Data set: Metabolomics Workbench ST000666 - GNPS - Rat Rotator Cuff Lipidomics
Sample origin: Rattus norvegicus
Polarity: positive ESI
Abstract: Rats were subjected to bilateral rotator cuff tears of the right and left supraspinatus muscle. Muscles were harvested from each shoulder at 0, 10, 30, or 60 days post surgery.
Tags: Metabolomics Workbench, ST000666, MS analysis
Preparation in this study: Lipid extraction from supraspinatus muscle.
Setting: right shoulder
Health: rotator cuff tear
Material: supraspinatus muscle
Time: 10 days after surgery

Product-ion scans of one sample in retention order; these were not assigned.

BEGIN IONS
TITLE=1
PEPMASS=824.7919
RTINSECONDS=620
523.4694 8
524.4758 23
525.4796 21
549.4857 20
550.4904 71
551.4957 80
552.5066 33
553.5103 33
577.5228 8
578.5209 22
579.5259 27
589.5191 14
625.5193 100
629.5480 16
END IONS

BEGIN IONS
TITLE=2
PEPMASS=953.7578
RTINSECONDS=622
339.2896 5
601.5189 41
603.5361 42
604.5364 4
629.5499 13
649.5209 13
651.5344 67
652.5382 4
653.5500 44
654.5469 5
915.7757 4
933.7888 40
936.8065 10
950.8210 100
END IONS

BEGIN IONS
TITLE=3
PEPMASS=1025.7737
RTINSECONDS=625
195.0356 6
601.5156 6
627.5398 6
629.5480 12
649.5163 7
651.5347 5
653.5477 3
677.5518 8
679.5645 10
941.8295 17
955.7705 49
959.8076 15
976.8347 100
END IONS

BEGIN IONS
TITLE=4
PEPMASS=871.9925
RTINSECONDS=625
265.2521 2
561.4872 5
563.5027 100
565.5176 50
575.5038 55
577.5164 33
589.5193 76
591.5345 8
603.5332 52
862.7856 80
END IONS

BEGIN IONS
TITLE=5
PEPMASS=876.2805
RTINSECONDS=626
263.2372 3
573.4873 5
574.4913 10
575.5031 47
576.5058 86
577.5178 45
578.5209 80
580.5360 5
601.5184 45
602.5218 100
603.5342 5
604.5361 9
840.7499 4
858.7620 20
END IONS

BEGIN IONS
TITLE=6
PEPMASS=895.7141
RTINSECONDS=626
573.4888 4
574.4906 9
575.5029 46
576.5064 92
577.5197 41
578.5215 81
580.5344 5
601.5201 44
602.5226 100
603.5353 4
604.5365 8
858.7632 6
875.7863 31
895.7216 79
END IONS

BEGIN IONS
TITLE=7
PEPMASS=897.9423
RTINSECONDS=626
574.4891 2
575.5063 10
576.5058 24
577.5181 11
578.5190 21
600.5088 4
601.5157 11
602.5209 29
604.5403 4
875.7854 9
880.7528 3
895.7250 100
895.8605 9
END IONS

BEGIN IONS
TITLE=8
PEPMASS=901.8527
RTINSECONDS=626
263.2370 9
576.5054 6
599.5002 49
600.5036 68
601.5148 83
602.5180 100
603.5308 91
604.5341 98
605.5534 8
606.5488 12
628.5367 11
866.7666 12
884.7745 76
898.9506 7
END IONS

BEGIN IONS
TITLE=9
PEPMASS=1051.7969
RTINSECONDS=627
195.0352 31
311.2388 3
341.3056 4
577.5180 18
579.5339 69
603.5322 43
605.5515 9
623.5014 30
625.5159 10
627.5342 8
651.5344 25
907.7744 12
924.8009 100
1051.7858 21
END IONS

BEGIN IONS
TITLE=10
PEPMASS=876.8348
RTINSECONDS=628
574.4915 6
575.5008 20
576.5063 36
577.5128 56
578.5231 32
579.5259 37
580.5364 5
581.5404 4
601.5189 13
602.5226 39
603.5298 100
604.5366 3
605.5414 5
859.7668 14
END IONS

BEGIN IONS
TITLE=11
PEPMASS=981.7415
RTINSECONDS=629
577.5203 52
580.5399 11
581.5421 8
599.5035 44
601.5175 40
603.5348 58
625.5187 35
627.5359 96
629.5508 100
631.5659 10
653.5474 51
891.7808 6
909.7917 29
926.8184 25
END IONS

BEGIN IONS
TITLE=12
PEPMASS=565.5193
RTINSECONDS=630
147.1154 2
161.1314 3
175.1492 2
195.0358 28
215.1788 3
243.2104 3
259.2423 2
268.9453 3
310.9979 4
329.0064 10
369.3517 91
371.0537 100
565.5192 59
END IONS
